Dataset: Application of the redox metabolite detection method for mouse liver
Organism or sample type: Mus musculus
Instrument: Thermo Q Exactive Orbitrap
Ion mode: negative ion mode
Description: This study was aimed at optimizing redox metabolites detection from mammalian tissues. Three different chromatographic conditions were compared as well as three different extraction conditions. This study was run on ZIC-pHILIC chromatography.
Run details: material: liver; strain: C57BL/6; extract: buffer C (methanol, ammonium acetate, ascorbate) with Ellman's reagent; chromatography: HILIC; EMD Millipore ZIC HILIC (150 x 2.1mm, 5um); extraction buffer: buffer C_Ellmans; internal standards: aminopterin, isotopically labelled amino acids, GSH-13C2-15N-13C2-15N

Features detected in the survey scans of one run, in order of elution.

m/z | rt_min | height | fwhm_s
220.147 | 14.71 | 3.5e4 | 8
232.925 | 14.73 | 6.3e4 | 42
444.948 | 14.75 | 2.7e4 | 17
169.124 | 14.76 | 3.2e4 | 101
174.955 | 14.76 | 3.1e4 | 127
220.936 | 14.76 | 2.9e4 | 9
151.077 | 14.76 | 2.6e4 | 20
224.916 | 14.76 | 2.4e4 | 15
213.982 | 14.78 | 2.4e5 | 24
173.104 | 14.78 | 3.4e4 | 27
183.113 | 14.83 | 6.8e4 | 23
284.268 | 14.83 | 4.0e4 | 3
288.887 | 14.83 | 3.4e4 | 4
394.852 | 14.86 | 4.0e4 | 23
125.024 | 14.86 | 3.2e4 | 50
344.853 | 14.86 | 2.4e4 | 9
272.883 | 14.91 | 3.2e4 | 6
153.092 | 14.91 | 2.4e4 | 8
116.929 | 14.93 | 2.2e5 | 30
195.906 | 14.93 | 3.1e4 | 20
182.956 | 14.93 | 2.5e4 | 15
121.030 | 14.96 | 3.0e5 | 9
426.937 | 14.96 | 1.7e5 | 7
96.977 | 14.96 | 6.6e4 | 9
275.013 | 14.96 | 4.7e4 | 3
152.989 | 14.98 | 2.9e5 | 8
98.743 | 14.98 | 5.9e4 | 6
277.996 | 14.98 | 5.4e4 | 6
303.975 | 14.98 | 3.1e4 | 5
151.981 | 14.98 | 3.1e4 | 6
472.942 | 14.98 | 2.8e4 | 3
260.993 | 15.00 | 1.9e5 | 5
416.947 | 15.00 | 1.8e5 | 6
276.987 | 15.00 | 1.5e5 | 5
350.976 | 15.00 | 8.9e4 | 6
398.956 | 15.00 | 3.8e4 | 6
275.980 | 15.00 | 2.6e4 | 5
494.890 | 15.01 | 2.6e5 | 3
138.986 | 15.01 | 2.0e5 | 8
364.991 | 15.01 | 1.5e5 | 6
229.987 | 15.01 | 1.1e5 | 5
321.985 | 15.01 | 1.1e5 | 5
110.991 | 15.01 | 9.6e4 | 6
456.940 | 15.01 | 5.4e4 | 6
227.071 | 15.01 | 3.2e4 | 10
343.967 | 15.01 | 3.1e4 | 6
261.980 | 15.01 | 2.5e4 | 5
273.976 | 15.01 | 2.4e4 | 3
115.076 | 15.03 | 3.3e5 | 36
113.061 | 15.06 | 3.4e4 | 89
135.971 | 15.08 | 3.5e5 | 5
96.977 | 15.11 | 5.6e4 | 11
312.172 | 15.11 | 3.1e4 | 5
371.067 | 15.13 | 2.5e4 | 21
185.965 | 15.18 | 3.0e4 | 41
259.984 | 15.21 | 9.2e4 | 4
276.987 | 15.21 | 3.8e4 | 3
258.985 | 15.21 | 2.5e4 | 8
121.030 | 15.23 | 2.8e5 | 14
86.025 | 15.23 | 2.6e4 | 27
141.002 | 15.26 | 7.1e4 | 20
272.883 | 15.26 | 5.3e4 | 13
74.994 | 15.26 | 4.5e4 | 303
262.908 | 15.28 | 1.3e5 | 159
115.040 | 15.28 | 1.2e5 | 53
396.971 | 15.28 | 6.6e4 | 3
330.047 | 15.28 | 3.1e4 | 3
157.051 | 15.31 | 3.0e4 | 11
168.013 | 15.31 | 2.5e4 | 26
306.897 | 15.31 | 2.4e4 | 9
188.955 | 15.33 | 3.2e4 | 15
173.082 | 15.33 | 3.0e4 | 87
127.077 | 15.36 | 3.2e4 | 157
134.973 | 15.36 | 2.4e4 | 47
130.087 | 15.38 | 2.4e4 | 24
115.076 | 15.41 | 3.1e5 | 8
176.028 | 15.41 | 6.2e4 | 12
330.047 | 15.41 | 3.2e4 | 5
155.072 | 15.41 | 2.9e4 | 84
165.997 | 15.41 | 2.9e4 | 45
238.889 | 15.43 | 3.3e4 | 6
221.182 | 15.43 | 2.4e4 | 5
96.977 | 15.48 | 5.8e4 | 21
241.145 | 15.48 | 2.6e4 | 9
151.077 | 15.48 | 2.5e4 | 6
144.976 | 15.51 | 2.5e4 | 29
396.971 | 15.53 | 4.4e4 | 5
135.971 | 15.54 | 3.3e5 | 15
76.970 | 15.54 | 1.5e5 | 95
80.965 | 15.54 | 1.3e5 | 250
397.964 | 15.54 | 4.7e4 | 5
123.009 | 15.54 | 2.5e4 | 81
272.883 | 15.56 | 3.8e4 | 6
228.205 | 15.56 | 2.5e4 | 8
141.019 | 15.56 | 2.3e4 | 27
121.030 | 15.59 | 2.8e5 | 14
220.147 | 15.59 | 4.0e4 | 9
362.855 | 15.59 | 2.6e4 | 36
298.914 | 15.64 | 2.5e4 | 27
296.883 | 15.66 | 3.2e4 | 43
100.986 | 15.69 | 1.9e5 | 23
115.076 | 15.71 | 3.2e5 | 26
160.062 | 15.71 | 2.9e4 | 69
151.077 | 15.71 | 2.4e4 | 21
135.971 | 15.74 | 3.5e5 | 6
212.002 | 15.74 | 2.4e4 | 11
96.978 | 15.79 | 6.0e4 | 21
116.035 | 15.79 | 2.6e4 | 14
176.942 | 15.79 | 2.6e4 | 30
184.968 | 15.81 | 5.0e4 | 50
238.889 | 15.81 | 3.9e4 | 5
96.009 | 15.81 | 2.3e4 | 74
195.906 | 15.84 | 4.5e4 | 63
140.036 | 15.84 | 2.7e4 | 15
116.929 | 15.86 | 2.3e5 | 27
131.071 | 15.94 | 2.7e4 | 72
154.087 | 15.94 | 2.4e4 | 94
312.914 | 15.96 | 3.6e4 | 24
85.030 | 15.99 | 5.4e4 | 395
294.135 | 15.99 | 3.2e4 | 5
143.035 | 15.99 | 2.7e4 | 59
115.076 | 16.01 | 3.0e5 | 8
90.971 | 16.04 | 2.6e5 | 57
279.233 | 16.06 | 9.7e4 | 3
99.009 | 16.14 | 7.6e4 | 116
122.033 | 16.14 | 3.0e4 | 137
257.981 | 16.16 | 2.8e5 | 3
100.986 | 16.16 | 2.0e5 | 83
364.991 | 16.16 | 1.5e5 | 3
259.984 | 16.16 | 1.0e5 | 3
152.989 | 16.16 | 9.3e4 | 6
426.938 | 16.16 | 7.6e4 | 3
335.017 | 16.16 | 7.1e4 | 2
260.993 | 16.16 | 6.6e4 | 3
276.987 | 16.16 | 3.5e4 | 3
126.020 | 16.16 | 2.5e4 | 27
235.954 | 16.19 | 2.5e4 | 21
294.180 | 16.19 | 2.4e4 | 10
116.929 | 16.21 | 2.4e5 | 29
194.906 | 16.24 | 2.6e5 | 94
94.993 | 16.26 | 2.1e5 | 104
156.943 | 16.29 | 2.6e5 | 187
96.978 | 16.34 | 4.9e4 | 12
115.076 | 16.36 | 3.3e5 | 29
185.118 | 16.39 | 3.0e4 | 109
116.035 | 16.44 | 2.6e4 | 18
168.013 | 16.44 | 2.5e4 | 18
364.991 | 16.49 | 3.2e4 | 5
141.056 | 16.49 | 2.6e4 | 18
121.030 | 16.52 | 2.7e5 | 27
148.962 | 16.52 | 2.6e4 | 50
137.967 | 16.57 | 2.8e4 | 12
259.984 | 16.59 | 3.4e5 | 3
364.991 | 16.59 | 3.4e5 | 3
115.004 | 16.59 | 2.9e5 | 8
570.998 | 16.59 | 2.9e5 | 3
152.989 | 16.59 | 2.1e5 | 6
426.937 | 16.59 | 1.8e5 | 3
145.014 | 16.59 | 1.6e5 | 8
351.057 | 16.59 | 1.6e5 | 3
260.993 | 16.59 | 1.5e5 | 3
362.993 | 16.59 | 1.4e5 | 3
332.063 | 16.59 | 1.3e5 | 3
124.007 | 16.59 | 1.1e5 | 6
275.013 | 16.59 | 1.0e5 | 3
276.987 | 16.59 | 1.0e5 | 3
191.020 | 16.59 | 1.0e5 | 6
503.055 | 16.59 | 9.1e4 | 5
321.985 | 16.59 | 8.8e4 | 3
229.987 | 16.59 | 8.6e4 | 3
398.957 | 16.59 | 5.6e4 | 3
277.996 | 16.59 | 4.6e4 | 3
278.998 | 16.59 | 4.5e4 | 3
106.996 | 16.59 | 4.5e4 | 6
286.060 | 16.59 | 3.8e4 | 3
221.182 | 16.59 | 3.2e4 | 8
456.940 | 16.59 | 2.9e4 | 3
591.944 | 16.59 | 2.9e4 | 3
227.072 | 16.59 | 2.6e4 | 8
253.002 | 16.59 | 2.5e4 | 3
183.103 | 16.62 | 2.7e4 | 44
194.940 | 16.67 | 2.3e4 | 15
298.914 | 16.69 | 2.6e4 | 5
117.056 | 16.69 | 2.6e4 | 92
160.062 | 16.72 | 2.8e4 | 54
123.009 | 16.72 | 2.3e4 | 75
438.929 | 16.74 | 3.9e4 | 24
116.035 | 16.77 | 2.5e4 | 112
146.966 | 16.79 | 2.8e4 | 12
328.888 | 16.82 | 2.5e4 | 6
115.076 | 16.84 | 3.1e5 | 12
478.921 | 16.87 | 2.5e4 | 15
152.989 | 16.89 | 2.3e5 | 9
351.058 | 16.89 | 1.5e5 | 2
362.994 | 16.89 | 1.3e5 | 2
275.013 | 16.89 | 1.3e5 | 2
276.987 | 16.89 | 1.2e5 | 2
321.985 | 16.89 | 1.2e5 | 2
303.975 | 16.89 | 1.2e5 | 24
229.987 | 16.89 | 1.1e5 | 5
124.007 | 16.89 | 1.0e5 | 9
365.994 | 16.89 | 5.7e4 | 2
343.967 | 16.89 | 5.5e4 | 3
372.957 | 16.89 | 5.2e4 | 24
591.944 | 16.89 | 4.7e4 | 3
398.967 | 16.89 | 4.4e4 | 3
86.000 | 16.89 | 4.1e4 | 15
165.997 | 16.89 | 4.0e4 | 6
351.979 | 16.89 | 3.6e4 | 9
398.956 | 16.89 | 3.5e4 | 8
258.977 | 16.89 | 3.4e4 | 5
112.961 | 16.89 | 2.9e4 | 14
116.072 | 16.89 | 2.8e4 | 33
261.980 | 16.89 | 2.7e4 | 3
196.979 | 16.89 | 2.6e4 | 6
234.158 | 16.89 | 2.6e4 | 8
396.970 | 16.92 | 1.1e5 | 6
96.977 | 16.92 | 6.3e4 | 36
137.025 | 16.92 | 3.9e4 | 297
274.950 | 16.94 | 3.4e4 | 9
93.001 | 16.94 | 2.8e4 | 48
115.004 | 16.97 | 2.3e5 | 11
426.937 | 16.97 | 1.4e5 | 4
145.014 | 16.97 | 1.3e5 | 9
351.057 | 16.97 | 1.3e5 | 3
394.987 | 16.97 | 1.2e5 | 5
199.983 | 16.97 | 1.0e5 | 12
332.063 | 16.97 | 8.9e4 | 4
395.000 | 16.97 | 6.6e4 | 5
229.987 | 16.97 | 6.3e4 | 4
277.996 | 16.97 | 4.1e4 | 5
123.999 | 16.97 | 3.4e4 | 6
213.982 | 16.97 | 2.5e4 | 8
154.087 | 16.97 | 2.5e4 | 29
364.991 | 16.99 | 3.3e5 | 4
397.964 | 16.99 | 2.9e5 | 4
570.998 | 16.99 | 2.1e5 | 2
350.976 | 16.99 | 1.9e5 | 26
416.947 | 16.99 | 1.6e5 | 10
394.938 | 16.99 | 1.5e5 | 4
260.993 | 16.99 | 1.3e5 | 4
276.987 | 16.99 | 9.6e4 | 4
394.944 | 16.99 | 9.1e4 | 6
503.055 | 16.99 | 5.4e4 | 4
396.971 | 17.02 | 9.7e4 | 6
121.030 | 17.04 | 2.7e5 | 24
329.925 | 17.04 | 2.7e4 | 26
148.962 | 17.07 | 2.9e4 | 27
185.118 | 17.07 | 2.8e4 | 14
125.061 | 17.07 | 2.4e4 | 35
76.970 | 17.09 | 1.4e5 | 83
417.950 | 17.09 | 2.6e4 | 3
115.076 | 17.12 | 3.1e5 | 24
94.993 | 17.12 | 2.6e5 | 41
321.985 | 17.19 | 2.5e4 | 3
570.998 | 17.19 | 2.4e4 | 3
257.982 | 17.19 | 3.0e5 | 3
364.991 | 17.19 | 2.1e5 | 3
426.938 | 17.19 | 1.1e5 | 3
152.989 | 17.19 | 1.0e5 | 6
260.993 | 17.19 | 7.4e4 | 3
138.986 | 17.19 | 4.8e4 | 5
362.993 | 17.19 | 4.8e4 | 3
275.013 | 17.19 | 4.6e4 | 3
276.987 | 17.19 | 4.4e4 | 3
155.000 | 17.19 | 4.3e4 | 8
155.993 | 17.19 | 3.4e4 | 6
332.063 | 17.19 | 3.0e4 | 3
228.205 | 17.19 | 2.6e4 | 6
108.046 | 17.19 | 2.4e4 | 17
398.957 | 17.19 | 2.4e4 | 3
232.925 | 17.22 | 5.0e4 | 20
166.023 | 17.22 | 2.8e4 | 42
135.971 | 17.24 | 3.1e5 | 11
190.919 | 17.24 | 2.7e4 | 59
145.123 | 17.27 | 2.7e4 | 24
174.955 | 17.27 | 2.4e4 | 27
121.030 | 17.30 | 3.0e5 | 17
90.971 | 17.30 | 2.3e5 | 23
116.929 | 17.32 | 2.4e5 | 24
328.925 | 17.32 | 1.5e5 | 208
308.981 | 17.34 | 6.9e4 | 5
570.998 | 17.34 | 2.8e4 | 8
257.982 | 17.35 | 3.2e5 | 5
406.903 | 17.35 | 7.7e4 | 77
260.993 | 17.35 | 7.1e4 | 5
276.987 | 17.35 | 4.7e4 | 3
426.938 | 17.35 | 3.5e4 | 5
155.993 | 17.35 | 3.2e4 | 8
229.987 | 17.35 | 3.1e4 | 4
113.061 | 17.35 | 3.0e4 | 128
208.954 | 17.35 | 2.8e4 | 11
89.024 | 17.37 | 3.5e5 | 14
112.999 | 17.37 | 2.6e4 | 50
313.931 | 17.37 | 2.3e4 | 14
312.915 | 17.40 | 2.6e4 | 9
276.901 | 17.42 | 2.9e4 | 14
332.897 | 17.47 | 3.0e4 | 29
94.993 | 17.50 | 2.4e5 | 9
354.879 | 17.50 | 5.3e4 | 123
394.992 | 17.52 | 2.9e4 | 6
426.938 | 17.52 | 2.6e4 | 3
89.024 | 17.52 | 3.4e5 | 23
135.971 | 17.52 | 3.1e5 | 15
114.020 | 17.52 | 2.6e4 | 41
154.088 | 17.52 | 2.5e4 | 15
90.971 | 17.55 | 2.3e5 | 100
159.066 | 17.57 | 2.7e4 | 30
96.977 | 17.60 | 5.5e4 | 14
151.077 | 17.60 | 2.5e4 | 71
123.009 | 17.60 | 2.4e4 | 59
364.991 | 17.62 | 1.2e5 | 3
152.989 | 17.62 | 1.1e5 | 8
260.993 | 17.62 | 9.8e4 | 3
120.972 | 17.62 | 8.1e4 | 74
494.891 | 17.62 | 6.6e4 | 6
276.987 | 17.62 | 6.2e4 | 3
138.986 | 17.62 | 5.4e4 | 6
155.000 | 17.62 | 4.4e4 | 9
321.986 | 17.62 | 3.6e4 | 3
350.976 | 17.62 | 3.5e4 | 4
229.987 | 17.62 | 3.4e4 | 3
155.993 | 17.62 | 3.3e4 | 5
398.957 | 17.62 | 2.6e4 | 5
417.950 | 17.62 | 2.5e4 | 3
343.967 | 17.62 | 2.4e4 | 6
173.082 | 17.65 | 2.8e4 | 54
158.909 | 17.70 | 2.9e4 | 39
221.182 | 17.70 | 2.7e4 | 3
288.895 | 17.70 | 2.6e4 | 27
241.145 | 17.70 | 2.4e4 | 14
282.252 | 17.72 | 3.5e4 | 46
396.971 | 17.72 | 9.0e4 | 9
160.910 | 17.72 | 3.4e4 | 23
176.942 | 17.72 | 3.3e4 | 110
275.013 | 17.72 | 2.9e4 | 6
570.998 | 17.72 | 2.7e4 | 2
126.020 | 17.72 | 2.3e4 | 33
115.004 | 17.75 | 1.6e5 | 8
145.014 | 17.75 | 1.0e5 | 6
295.885 | 17.75 | 3.2e4 | 6
297.883 | 17.75 | 2.4e4 | 5
220.147 | 17.80 | 3.5e4 | 14
392.864 | 17.80 | 2.5e4 | 4
414.845 | 17.80 | 2.4e4 | 5
250.948 | 17.82 | 1.7e5 | 207
156.909 | 17.82 | 7.8e4 | 48
272.883 | 17.82 | 4.9e4 | 28
117.056 | 17.82 | 2.5e4 | 35
96.978 | 17.87 | 6.2e4 | 32
376.861 | 17.87 | 4.9e4 | 94
221.182 | 17.87 | 2.8e4 | 7
96.009 | 17.87 | 2.4e4 | 121
257.982 | 17.89 | 2.6e5 | 5
416.948 | 17.89 | 9.4e4 | 6
260.993 | 17.89 | 8.8e4 | 4
259.985 | 17.89 | 8.4e4 | 5
276.987 | 17.89 | 5.5e4 | 3
494.890 | 17.89 | 4.8e4 | 6
426.938 | 17.89 | 3.8e4 | 8
350.976 | 17.89 | 3.5e4 | 5
321.985 | 17.89 | 3.1e4 | 3
456.940 | 17.89 | 2.8e4 | 4
116.929 | 17.90 | 3.0e5 | 20
364.991 | 17.90 | 8.6e4 | 6
314.886 | 17.90 | 7.4e4 | 113
155.000 | 17.90 | 3.8e4 | 8
254.015 | 17.90 | 2.8e4 | 15
229.987 | 17.90 | 2.5e4 | 8
313.931 | 17.90 | 2.4e4 | 26
111.009 | 17.95 | 7.1e4 | 41
111.045 | 17.97 | 3.0e4 | 33
100.986 | 18.00 | 1.7e5 | 14
332.063 | 18.00 | 5.0e4 | 3
330.047 | 18.00 | 4.4e4 | 5
166.015 | 18.00 | 2.5e4 | 35
131.072 | 18.02 | 2.5e4 | 12
143.035 | 18.05 | 2.7e4 | 56
195.906 | 18.12 | 5.3e4 | 84
232.937 | 18.12 | 2.7e4 | 12
187.061 | 18.12 | 2.4e4 | 44
236.005 | 18.15 | 2.6e4 | 10
294.180 | 18.15 | 2.5e4 | 17
121.030 | 18.28 | 2.4e5 | 9
154.960 | 18.28 | 1.0e5 | 201
116.929 | 18.33 | 2.9e5 | 68
306.985 | 18.33 | 2.0e5 | 14
426.937 | 18.33 | 2.4e4 | 8
94.993 | 18.35 | 3.5e5 | 66
152.989 | 18.35 | 3.7e4 | 14
168.961 | 18.35 | 3.3e4 | 131
145.123 | 18.38 | 2.6e4 | 36
410.837 | 18.38 | 2.4e4 | 20
249.171 | 18.38 | 2.3e4 | 8
173.958 | 18.40 | 2.6e4 | 59
135.971 | 18.43 | 2.5e5 | 8
172.970 | 18.43 | 1.2e5 | 202
93.019 | 18.43 | 2.5e4 | 12
96.978 | 18.45 | 5.3e4 | 29
115.077 | 18.48 | 3.1e5 | 8
